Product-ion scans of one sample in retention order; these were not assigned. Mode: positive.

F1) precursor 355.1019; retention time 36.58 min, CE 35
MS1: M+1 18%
162.9528  100, 193.0677  43, 337.1557  9.

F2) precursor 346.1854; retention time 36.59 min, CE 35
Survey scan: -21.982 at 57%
130.9554  40, 133.0945  9, 137.9841  11, 149.0419  100, 165.9462  11, 172.9566  7, 174.0950  8, 197.9530  5, 214.8475  7, 229.1574  7, 279.1098  6, 300.2294  7, 302.2478  5, 310.3418  10, 318.1321  8, 325.2666  44, 328.2366  49, 329.2562  5, 333.8267  18, 337.0186  12.

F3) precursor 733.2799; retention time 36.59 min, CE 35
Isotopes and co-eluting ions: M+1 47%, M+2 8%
244.1023  9, 271.0435  7, 313.2510  16, 331.2222  30, 332.3159  5, 463.3190  37, 464.3226  5, 556.3112  4, 601.3262  9, 676.3298  10, 688.3150  5, 716.3339  100, 717.4372  40.

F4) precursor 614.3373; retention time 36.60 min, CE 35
300.3036  12, 319.1418  10, 329.3476  8, 387.4064  9, 432.4496  12, 433.3652  10, 434.3282  8, 437.1718  43, 438.3970  16, 450.3660  13, 452.1765  16, 481.3527  9, 482.1927  22, 491.3653  7, 493.1287  9, 523.4420  8, 527.1532  28, 528.2676  13, 533.9771  33, 541.3949  7, 542.7396  7, 567.8994  16, 571.2539  6, 572.7997  9, 578.6736  19, 595.1939  43, 596.2845  100, 604.9340  16.

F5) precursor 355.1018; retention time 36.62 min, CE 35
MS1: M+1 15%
163.0012  100, 192.9949  34, 337.1469  9.

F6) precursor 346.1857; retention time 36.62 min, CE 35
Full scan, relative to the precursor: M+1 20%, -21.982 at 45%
131.0935  37, 133.0314  16, 138.0152  15, 149.0824  100, 164.9502  4, 167.1138  5, 172.9938  7, 229.0671  9, 293.0386  5, 302.1982  6, 316.2211  6, 317.8543  8, 325.1398  33, 327.6608  17, 328.2710  45, 333.6587  18, 334.3108  6, 337.0805  7.

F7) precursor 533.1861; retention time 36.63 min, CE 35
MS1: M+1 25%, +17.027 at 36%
285.1186  45, 308.3651  14, 325.2770  84, 326.1610  37, 335.3939  10, 355.2491  13, 356.3842  12, 357.1934  25, 365.3116  10, 369.4524  16, 370.2106  11, 371.3499  15, 377.0737  11, 401.2251  22, 419.3351  12, 427.2344  15, 442.6517  11, 443.3400  14, 444.3799  12, 445.8442  11, 455.2643  23, 457.2896  13, 464.8782  15, 479.1459  10, 487.7351  18, 503.1799  24, 514.2333  26, 515.1532  100.

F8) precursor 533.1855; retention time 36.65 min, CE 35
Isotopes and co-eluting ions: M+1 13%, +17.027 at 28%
192.9619  20, 194.2391  11, 285.0417  17, 325.3415  58, 326.2367  27, 346.8264  15, 353.3101  23, 356.4278  38, 357.3370  25, 369.2078  11, 370.0859  23, 391.3585  12, 399.0844  17, 401.0565  11, 424.9044  21, 431.1448  23, 452.2812  13, 453.3072  13, 461.4871  12, 467.1721  14, 471.1635  18, 489.4902  21, 497.1405  14, 504.5220  15, 507.4829  14, 514.3265  48, 515.2101  100, 516.3925  16.

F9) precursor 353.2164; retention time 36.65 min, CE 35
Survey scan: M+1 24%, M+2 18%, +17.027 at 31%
131.0567  5, 155.1367  9, 173.0956  18, 191.0438  38, 203.1016  11, 204.1366  8, 232.9490  4, 251.2295  16, 251.9427  6, 260.0435  5, 271.2650  9, 283.8525  4, 293.1151  11, 299.0297  5, 307.1483  12, 308.9440  5, 317.2767  10, 321.2643  10, 325.1689  32, 335.1924  100, 336.2638  7, 338.3149  6.

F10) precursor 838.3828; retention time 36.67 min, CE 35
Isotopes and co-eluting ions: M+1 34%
471.4523  6, 489.3504  4, 601.4274  6, 618.4025  7, 657.5320  6, 658.4118  8, 664.3972  6, 665.4818  4, 675.3685  7, 681.5772  5, 691.4391  6, 709.4363  19, 710.4284  5, 775.2622  4, 776.3640  13, 778.4858  5, 779.5156  6, 793.4974  75, 794.5184  6, 796.4888  4, 803.3889  21, 804.4366  18, 810.4955  82, 811.5002  7, 820.5132  63, 821.5069  100, 822.6017  5.

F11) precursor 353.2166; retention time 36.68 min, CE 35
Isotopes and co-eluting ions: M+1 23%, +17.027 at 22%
173.0318  12, 191.0500  37, 202.9997  6, 205.2049  6, 209.2282  5, 234.1426  5, 251.0364  12, 252.0239  6, 289.1749  7, 292.8446  5, 295.7773  4, 307.3376  15, 308.9592  11, 311.6743  5, 317.2578  10, 321.1991  5, 325.1705  24, 335.0416  100, 336.1304  8, 343.8188  5.

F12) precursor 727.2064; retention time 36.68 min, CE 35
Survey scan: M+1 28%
271.0878  100, 272.2161  24, 367.1151  5, 433.1378  26, 434.0698  21, 565.2370  50, 566.2394  31, 595.1231  15, 596.1713  5, 709.3519  15, 710.3694  7.

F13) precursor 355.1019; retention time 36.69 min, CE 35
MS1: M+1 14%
162.9984  100, 164.0303  22, 193.0750  12, 194.0224  4, 337.1407  47, 338.1636  15.

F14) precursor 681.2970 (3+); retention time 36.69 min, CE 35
582.0308  7, 609.5731  8, 613.1468  7, 619.0227  41, 637.7216  7, 638.6165  6, 643.8517  100, 644.4957  55, 645.4248  6, 655.2999  7, 663.1943  32, 666.3373  9, 669.8060  12, 672.4076  10, 773.6424  9, 774.4524  5, 808.2202  88, 809.0782  30, 872.2496  68, 873.1031  20, 873.7325  6, 927.7888  17, 928.5750  9, 936.6812  44, 937.6871  17, 956.8567  13, 965.3935  86, 966.3008  46.

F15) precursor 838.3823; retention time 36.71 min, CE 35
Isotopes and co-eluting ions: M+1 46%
471.2148  6, 472.3348  5, 489.2526  5, 590.3867  7, 601.3765  6, 618.3980  6, 647.4130  4, 658.3375  9, 664.4107  9, 665.3943  7, 675.4420  5, 681.4189  5, 682.3631  5, 691.4214  8, 709.4210  19, 710.5654  7, 776.4855  16, 778.5002  8, 792.8065  7, 793.5059  86, 796.3478  7, 803.6726  19, 804.4517  22, 810.4786  100, 811.4649  9, 820.4842  71, 821.5540  86, 822.5605  6.

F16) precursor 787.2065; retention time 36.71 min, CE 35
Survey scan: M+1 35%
287.1093  100.

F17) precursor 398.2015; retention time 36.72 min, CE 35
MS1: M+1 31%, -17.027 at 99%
155.1968  11, 172.9871  19, 201.0682  21, 218.9154  22, 231.1029  6, 251.1126  4, 259.1310  5, 295.1108  19, 299.2445  10, 317.0488  19, 335.1078  19, 363.1904  17, 379.6577  15, 380.8087  100.

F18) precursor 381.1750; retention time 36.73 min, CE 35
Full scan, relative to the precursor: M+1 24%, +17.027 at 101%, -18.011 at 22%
129.1709  23, 146.9857  7, 173.0187  24, 201.2430  7, 219.1632  14, 248.8970  4, 250.2599  4, 258.9805  7, 266.1354  8, 285.0626  8, 310.0637  6, 321.1851  5, 335.1045  21, 336.3818  5, 337.3649  7, 338.1057  5, 344.1427  6, 345.0936  13, 351.1682  7, 353.2033  100, 354.3990  4, 363.2843  81, 371.7782  11.

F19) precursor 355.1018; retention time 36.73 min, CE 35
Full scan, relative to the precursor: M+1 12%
162.9902  100, 164.0314  23, 193.0019  13, 194.1416  5, 337.1286  57, 338.1252  16.

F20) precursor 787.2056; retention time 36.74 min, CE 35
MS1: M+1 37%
287.0939  100.

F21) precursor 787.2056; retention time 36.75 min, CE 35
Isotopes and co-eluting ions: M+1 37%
287.0921  100, 288.1082  24.

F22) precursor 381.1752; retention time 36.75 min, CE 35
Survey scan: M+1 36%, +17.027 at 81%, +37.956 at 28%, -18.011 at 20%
129.0533  23, 155.0388  8, 172.8808  31, 219.1093  17, 232.8888  7, 261.2118  7, 274.2615  6, 277.1356  11, 291.2148  10, 294.2236  9, 310.3267  10, 317.0790  12, 318.9406  6, 320.0063  9, 322.1771  6, 327.1473  9, 334.7724  12, 339.9820  6, 345.2929  13, 346.2809  6, 351.3522  6, 352.3670  38, 353.1705  100, 353.8324  7, 362.3886  74, 363.1015  86, 364.2309  9, 365.9936  10.

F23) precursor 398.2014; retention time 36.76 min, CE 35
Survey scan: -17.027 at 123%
155.0499  7, 173.1086  12, 201.0334  14, 218.8730  10, 258.9663  4, 295.0337  16, 298.8989  16, 317.1147  10, 334.9570  31, 363.2285  15, 379.9312  4, 380.8493  100.

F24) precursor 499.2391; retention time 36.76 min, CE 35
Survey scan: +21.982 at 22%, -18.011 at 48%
379.1024  6, 463.3220  5, 481.2143  100.

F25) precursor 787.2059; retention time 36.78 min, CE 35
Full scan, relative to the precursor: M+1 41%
287.0713  100, 288.0971  23.

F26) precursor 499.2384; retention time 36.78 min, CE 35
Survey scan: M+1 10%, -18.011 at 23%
379.0533  5, 463.2365  6, 481.1524  100.

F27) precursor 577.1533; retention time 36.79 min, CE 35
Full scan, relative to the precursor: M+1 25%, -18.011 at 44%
409.1440  5, 439.1907  4, 457.2344  95, 481.2208  18, 499.2473  24, 511.1729  32, 523.2201  17, 529.1774  34, 541.1586  27, 559.1303  100.

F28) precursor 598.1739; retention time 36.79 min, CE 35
457.1871  5, 458.1691  10, 459.1851  24, 460.2942  6, 477.1920  10, 513.1749  8, 531.1757  8, 532.2530  6, 543.2902  5, 561.1964  22, 562.1969  9, 577.2377  4, 579.1945  100, 580.1914  41.

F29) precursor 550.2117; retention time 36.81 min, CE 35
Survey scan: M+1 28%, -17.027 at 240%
232.9525  4, 377.1020  16, 388.1561  10, 403.4448  6, 419.1909  4, 477.7412  7, 489.1129  4, 500.3552  6, 505.3543  5, 506.2735  6, 514.3098  16, 515.2275  12, 532.1693  100, 532.9142  5, 540.9430  7.

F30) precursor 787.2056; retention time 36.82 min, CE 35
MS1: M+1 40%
287.0722  100, 288.1091  72, 289.1188  11.

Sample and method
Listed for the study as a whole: Petroselinum crispum, blank sample
Instrument: LTQ-FT (Thermo Fisher Scientific)
Sample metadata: tissue: shoot; treatment: cultivation shelf grown; cultivar: Paramount; organism: Petroselinum crispum
Title: LC-MS analysis of parsley
Accession: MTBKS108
